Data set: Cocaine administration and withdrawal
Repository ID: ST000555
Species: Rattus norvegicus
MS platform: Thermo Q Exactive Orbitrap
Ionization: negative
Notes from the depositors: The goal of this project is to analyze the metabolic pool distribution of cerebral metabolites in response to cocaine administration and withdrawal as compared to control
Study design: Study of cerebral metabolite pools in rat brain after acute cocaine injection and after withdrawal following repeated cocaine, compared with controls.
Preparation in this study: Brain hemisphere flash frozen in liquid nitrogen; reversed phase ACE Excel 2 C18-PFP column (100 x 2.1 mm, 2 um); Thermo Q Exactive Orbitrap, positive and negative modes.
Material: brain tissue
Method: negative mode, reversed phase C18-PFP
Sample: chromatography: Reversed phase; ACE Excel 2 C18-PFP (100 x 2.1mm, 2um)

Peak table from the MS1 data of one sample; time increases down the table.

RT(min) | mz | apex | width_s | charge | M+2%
2.05 | 411.2 | 1.6e4 | 2 | 1 | 16
2.05 | 776.4 | 1.3e4 | 2 | - | -
2.05 | 564.0 | 1.2e4 | 2 | 1 | -
2.05 | 616.2 | 8.9e3 | 2 | - | -
2.05 | 931.1 | 6.1e3 | 2 | - | -
2.06 | 540.3 | 2.4e4 | 2 | 1 | 23
2.06 | 337.1 | 1.6e4 | 2 | 1 | 13
2.06 | 182.1 | 1.5e4 | 2 | - | -
2.06 | 728.5 | 1.1e4 | 5 | - | -
2.06 | 257.4 | 7.8e3 | 4 | - | -
2.06 | 952.2 | 5.7e3 | 2 | - | -
2.06 | 502.1 | 3.1e4 | 2 | 1 | 6
2.06 | 261.1 | 1.1e4 | 2 | - | -
2.06 | 315.2 | 9.9e3 | 2 | - | -
2.06 | 545.6 | 8.4e3 | 3 | 1 | -
2.06 | 217.1 | 6.2e3 | 2 | - | -
2.06 | 524.2 | 5.9e3 | 2 | - | -
2.07 | 680.3 | 4.1e4 | 2 | 1 | 14
2.07 | 549.2 | 1.0e4 | 2 | - | -
2.07 | 455.3 | 1.0e4 | 2 | 1 | -
2.07 | 894.1 | 7.0e3 | 2 | - | -
2.08 | 395.2 | 2.8e4 | 2 | 1 | -
2.08 | 766.6 | 1.2e4 | 3 | 1 | -
2.08 | 434.1 | 8.1e3 | 2 | 1 | -
2.08 | 295.2 | 6.0e3 | 2 | - | -
2.08 | 221.2 | 5.5e3 | 2 | - | -
2.09 | 766.0 | 1.4e4 | 2 | 1 | -
2.09 | 583.9 | 8.2e3 | 2 | - | -
2.09 | 348.2 | 7.6e3 | 3 | - | -
2.10 | 376.9 | 2.6e4 | 1 | - | -
2.10 | 537.1 | 1.6e4 | 2 | 1 | -
2.10 | 864.0 | 1.4e4 | 2 | 1 | -
2.10 | 675.2 | 9.5e3 | 2 | 1 | -
2.10 | 399.2 | 9.4e3 | 2 | 1 | -
2.10 | 677.2 | 8.5e3 | 2 | - | -
2.10 | 866.0 | 6.5e3 | 2 | - | -
2.10 | 634.8 | 5.7e3 | 4 | - | -
2.10 | 363.1 | 2.9e4 | 2 | 1 | -
2.10 | 212.0 | 2.8e4 | 2 | 1 | 12
2.10 | 260.2 | 2.5e4 | 2 | - | -
